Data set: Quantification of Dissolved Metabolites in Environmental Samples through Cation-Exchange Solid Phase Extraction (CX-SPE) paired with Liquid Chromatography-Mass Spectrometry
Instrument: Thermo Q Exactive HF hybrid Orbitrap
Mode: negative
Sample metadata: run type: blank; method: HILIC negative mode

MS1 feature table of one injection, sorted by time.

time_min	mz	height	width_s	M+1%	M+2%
0.10	189.985	4.6e4	5	-	-
0.12	73.016	1.5e5	7	-	-
0.12	101.982	4.4e4	5	-	-
0.13	63.991	1.7e5	4	-	-
0.13	115.920	1.4e5	4	-	-
0.13	137.023	4.1e4	5	-	-
0.15	115.003	2.7e5	10	-	-
0.15	165.019	1.3e5	17	-	-
0.15	72.992	1.2e5	18	-	-
0.15	121.043	1.2e5	5	-	-
0.15	112.985	1.2e5	11	-	-
0.15	87.019	9.9e4	10	-	-
0.15	98.955	7.8e4	9	-	-
0.15	101.023	6.6e4	41	-	-
0.15	100.003	6.5e4	19	-	-
0.15	112.014	6.4e4	31	-	-
0.15	129.018	5.4e4	5	-	-
0.15	211.912	4.6e4	14	-	-
0.16	112.998	1.8e5	11	-	-
0.16	195.906	1.6e5	7	-	-
0.16	82.960	7.1e4	13	-	-
0.16	205.073	6.7e4	20	-	-
0.16	192.911	6.3e4	8	-	-
0.16	215.093	5.8e4	23	-	-
0.16	196.903	4.1e4	5	-	-
0.16	225.077	3.9e4	24	-	-
0.16	168.077	3.6e4	5	-	-
0.18	121.040	2.3e5	21	-	-
0.18	87.008	1.8e5	88	-	-
0.18	158.046	1.6e5	6	-	-
0.18	148.062	1.4e5	20	-	-
0.18	191.094	1.2e5	20	-	-
0.18	228.089	1.2e5	20	-	-
0.18	174.067	1.2e5	19	-	-
0.18	204.089	1.1e5	11	-	-
0.18	243.100	1.1e5	7	-	-
0.18	146.046	1.0e5	7	-	-
0.18	115.029	1.0e5	8	-	-
0.18	135.030	1.0e5	20	-	-
0.18	178.062	7.7e4	7	-	-
0.18	150.030	7.2e4	10	-	-
0.18	199.062	6.7e4	19	-	-
0.18	257.116	6.5e4	12	-	-
0.18	134.046	5.8e4	23	-	-
0.18	240.089	5.8e4	22	-	-
0.18	217.084	5.3e4	18	-	-
0.18	105.032	4.5e4	7	-	-
0.20	172.062	3.2e5	20	-	-
0.20	134.071	2.6e5	15	-	-
0.20	161.083	2.6e5	19	-	-
0.20	202.073	2.1e5	16	-	-
0.20	187.062	2.0e5	21	-	-
0.20	160.051	1.9e5	8	-	-
0.20	174.078	1.9e5	19	-	-
0.20	96.008	1.9e5	70	-	-
0.20	225.089	1.9e5	8	-	-
0.20	200.094	1.8e5	21	-	-
0.20	164.082	1.7e5	15	-	-
0.20	183.067	1.7e5	20	-	-
0.20	160.062	1.7e5	20	-	-
0.20	210.078	1.6e5	20	-	-
0.20	114.019	1.6e5	17	-	-
0.20	216.089	1.6e5	21	-	-
0.20	156.056	1.6e5	8	-	-
0.20	146.035	1.6e5	20	-	-
0.20	133.059	1.4e5	15	-	-
0.20	188.057	1.3e5	19	-	-
0.20	122.071	1.2e5	5	-	-
0.20	142.040	1.2e5	8	-	-
0.20	127.050	1.2e5	16	-	-
0.20	108.039	1.1e5	20	-	-
0.20	155.036	1.1e5	6	-	-
0.20	224.094	1.1e5	5	-	-
0.20	187.073	1.1e5	14	-	-
0.20	203.093	1.1e5	21	-	-
0.20	176.082	1.1e5	14	-	-
0.20	211.074	1.0e5	10	-	-
0.20	152.046	1.0e5	15	-	-
0.20	95.060	9.9e4	20	-	-
0.20	241.085	9.3e4	6	-	-
0.20	112.039	9.1e4	15	-	-
0.20	147.030	9.0e4	15	-	-
0.20	66.017	8.5e4	8	-	-
0.20	93.045	8.5e4	18	-	-
0.20	200.057	8.0e4	20	-	-
0.20	187.098	8.0e4	11	-	-
0.20	197.083	7.4e4	19	-	-
0.20	166.957	7.1e4	34	-	-
0.20	223.073	6.7e4	19	-	-
0.20	123.019	6.6e4	21	-	-
0.20	129.045	6.6e4	18	-	-
0.20	187.081	6.4e4	20	-	-
0.20	170.072	6.2e4	19	-	-
0.20	253.121	6.1e4	5	-	-
0.20	151.051	6.1e4	17	-	-
0.20	170.046	5.5e4	17	-	-
0.20	119.048	5.5e4	18	-	-
0.20	137.054	5.4e4	23	-	-
0.20	239.113	5.4e4	80	-	-
0.20	214.109	5.2e4	17	-	-
0.20	176.046	4.7e4	16	-	-
0.20	152.071	4.6e4	5	-	-
0.20	266.117	4.6e4	5	-	-
0.20	195.067	4.2e4	5	-	-
0.20	68.024	4.0e4	7	-	-
0.20	123.030	3.9e4	14	-	-
0.20	160.087	3.7e4	7	-	-
0.20	253.085	3.7e4	16	-	-
0.20	218.068	3.7e4	5	-	-
0.22	122.967	1.6e5	54	-	-
0.22	121.028	1.3e5	65	-	-
0.22	61.017	1.0e5	7	-	-
0.22	100.960	4.6e4	11	-	-
0.22	116.958	4.1e4	19	-	-
0.23	61.115	1.6e5	23	-	-
0.23	169.833	5.8e4	11	-	-
0.23	264.101	4.9e4	18	-	-
0.23	139.975	4.4e4	23	-	-
0.23	215.082	4.3e4	15	-	-
0.23	143.915	3.8e4	11	-	-
0.25	110.024	1.1e5	11	-	-
0.25	147.019	5.9e4	15	-	-
0.25	122.024	5.0e4	11	-	-
0.25	166.014	4.4e4	13	-	-
0.25	126.066	4.0e4	17	-	-
0.27	233.155	5.4e4	49	-	-
0.27	215.068	4.5e4	26	-	-
0.28	167.053	1.1e5	15	-	-
0.28	188.939	9.3e4	43	-	-
0.28	421.170	4.4e4	12	-	-
0.28	199.082	3.9e4	14	-	-
0.28	176.065	3.9e4	11	-	-
0.30	198.023	3.7e4	11	-	-
0.31	128.034	9.3e4	51	-	-
0.31	175.098	5.1e4	11	-	-
0.33	337.331	7.6e4	83	-	-
0.33	182.047	5.6e4	20	-	-
0.33	185.154	3.8e4	14	-	-
0.34	108.056	3.1e5	20	-	-
0.34	135.067	3.0e5	19	-	-
0.34	177.078	3.0e5	21	-	-
0.34	198.078	3.0e5	21	-	-
0.34	189.078	3.0e5	16	-	-
0.34	99.019	2.7e5	16	-	-
0.34	149.046	2.7e5	16	-	-
0.34	123.067	2.6e5	9	-	-
0.34	162.078	2.5e5	19	-	-
0.34	69.008	2.5e5	9	-	-
0.34	97.040	2.5e5	18	-	-
0.34	89.013	2.5e5	12	-	-
0.34	108.019	2.5e5	10	-	-
0.34	119.060	2.4e5	20	-	-
0.34	190.073	2.0e5	19	-	-
0.34	76.987	1.9e5	4	-	-
0.34	161.046	1.7e5	20	-	-
0.34	104.024	1.7e5	16	-	-
0.34	111.019	1.7e5	16	-	-
0.34	76.003	1.6e5	8	-	-
0.34	173.046	1.6e5	21	-	-
0.34	74.024	1.5e5	13	-	-
0.34	125.035	1.5e5	15	-	-
0.34	119.024	1.4e5	12	-	-
0.34	79.029	1.3e5	14	-	-
0.34	137.035	1.3e5	21	-	-
0.34	158.072	1.3e5	19	-	-
0.34	164.046	1.2e5	20	-	-
0.34	201.089	1.2e5	9	-	-
0.34	137.046	1.2e5	11	-	-
0.34	151.062	1.1e5	21	-	-
0.34	120.019	1.1e5	8	-	-
0.34	196.063	1.0e5	19	-	-
0.34	84.019	1.0e5	20	-	-
0.34	227.105	1.0e5	10	-	-
0.34	191.057	9.8e4	13	-	-
0.34	179.057	9.5e4	19	-	-
0.34	193.073	9.5e4	8	-	-
0.34	117.045	9.0e4	20	-	-
0.34	149.083	7.4e4	11	-	-
0.34	112.051	7.3e4	12	-	-
0.34	94.004	7.3e4	7	-	-
0.34	172.070	6.8e4	23	-	-
0.34	226.073	6.6e4	13	-	-
0.34	97.003	6.1e4	8	-	-
0.34	178.073	5.7e4	17	-	-
0.34	180.077	5.7e4	19	-	-
0.34	141.066	5.5e4	20	-	-
0.34	181.051	5.2e4	10	-	-
0.34	269.116	5.1e4	18	-	-
0.34	96.019	5.0e4	15	-	-
0.34	177.041	4.8e4	9	-	-
0.34	231.100	4.6e4	18	-	-
0.34	218.068	4.3e4	10	-	-
0.34	64.005	3.9e4	6	-	-
0.36	100.039	2.1e5	84	-	-
0.36	72.008	1.8e5	65	-	-
0.36	146.024	8.1e4	21	-	-
0.36	156.066	7.2e4	81	-	-
0.36	312.172	5.1e4	40	-	-
0.36	151.039	4.4e4	8	-	-
0.36	149.071	4.0e4	11	-	-
